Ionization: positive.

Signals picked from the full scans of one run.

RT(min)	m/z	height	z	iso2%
13.94	496.405	4.7e1	-	-
13.95	452.387	6.3e1	-	-
13.95	615.469	4.8e1	-	-
13.95	454.356	4.4e1	-	-
13.95	436.380	4.1e1	-	-
13.96	422.369	3.4e1	-	-
13.97	454.372	5.3e1	-	-
13.97	571.447	5.2e1	-	-
13.98	439.385	3.9e1	-	-
13.99	702.512	1.2e2	-	-
13.99	464.409	3.4e1	-	-
13.99	149.023	3.5e1	-	-
13.99	141.959	3.4e1	-	-
14.01	427.377	3.6e1	-	-
14.02	498.391	4.8e1	-	-
14.03	658.487	1.3e2	1	-
14.05	466.413	3.8e1	-	-
14.05	410.347	7.4e1	-	-
14.05	747.540	4.5e1	-	-
14.05	422.360	3.8e1	-	-
14.06	426.399	3.7e1	-	-
14.06	448.381	3.5e1	-	-
14.07	396.330	4.1e1	-	-
14.07	439.393	3.8e1	-	-
14.08	464.403	4.5e1	-	-
14.09	482.399	9.3e1	-	-
14.09	436.378	4.7e1	-	-
14.09	335.272	4.2e1	-	-
14.09	628.482	4.1e1	-	-
14.10	443.330	4.7e1	-	-
14.10	553.417	3.8e1	-	-
14.10	284.909	3.7e1	-	-
14.10	440.416	3.6e1	-	-
14.10	396.335	4.0e1	-	-
14.12	570.440	1.4e2	1	-
14.12	186.978	7.7e1	-	-
14.13	615.472	6.4e1	-	-
14.13	616.461	4.0e1	-	-
14.15	512.399	4.8e1	-	-
14.16	790.556	6.3e1	-	-
14.16	454.358	4.6e1	-	-
14.16	394.333	3.7e1	-	-
14.16	540.432	4.9e1	-	-
14.16	439.387	3.8e1	-	-
14.16	490.425	3.7e1	-	-
14.17	410.344	6.7e1	-	-
14.17	284.906	4.2e1	-	-
14.17	716.526	3.6e1	-	-
14.18	528.399	7.3e1	-	-
14.20	484.375	8.1e1	-	-
14.20	448.378	4.1e1	-	-
14.20	141.960	3.8e1	-	-
14.21	572.430	6.1e1	-	-
14.21	380.317	3.8e1	-	-
14.21	356.381	5.3e1	-	-
14.21	616.446	3.3e1	-	-
14.22	526.416	1.3e2	-	-
14.22	570.443	1.3e2	-	-
14.22	703.507	4.9e1	-	-
14.22	562.506	3.5e1	-	-
14.22	492.440	3.5e1	-	-
14.22	474.388	3.4e1	-	-
14.23	140.996	7.2e1	-	-
14.23	440.340	5.5e1	-	-
14.24	556.426	4.7e1	-	-
14.24	436.376	4.6e1	-	-
14.24	422.361	4.5e1	-	-
14.24	394.340	4.1e1	-	-
14.25	661.206	1.0e2	-	-
14.25	468.379	5.3e1	-	-
14.25	490.427	3.8e1	-	-
14.26	702.504	9.6e1	-	-
14.26	662.198	4.2e1	1	-
14.27	496.407	6.1e1	-	-
14.27	408.353	6.0e1	-	-
14.27	396.323	4.1e1	-	-
14.27	678.231	3.9e1	-	-
14.28	438.379	1.1e2	-	-
14.28	662.214	4.5e1	-	-
14.28	165.987	3.6e1	-	-
14.29	480.437	3.9e1	-	-
14.29	443.326	3.8e1	-	-
14.30	498.390	5.9e1	-	-
14.30	356.377	4.1e1	-	-
14.30	145.956	4.1e1	-	-
14.31	702.513	8.5e1	-	-
14.31	142.990	3.8e1	-	-
14.32	498.385	5.2e1	-	-
14.32	659.501	3.8e1	-	-
14.32	424.370	6.3e1	-	-
14.33	440.415	5.0e1	1	-
14.33	436.383	4.8e1	-	-
14.33	468.366	4.8e1	-	-
14.33	149.954	3.9e1	-	-
14.34	140.993	7.0e1	-	-
14.34	394.336	3.7e1	-	-
14.34	149.023	3.4e1	-	-
14.35	492.446	5.7e1	-	-
14.35	335.265	4.4e1	-	-
14.36	540.428	4.6e1	-	-
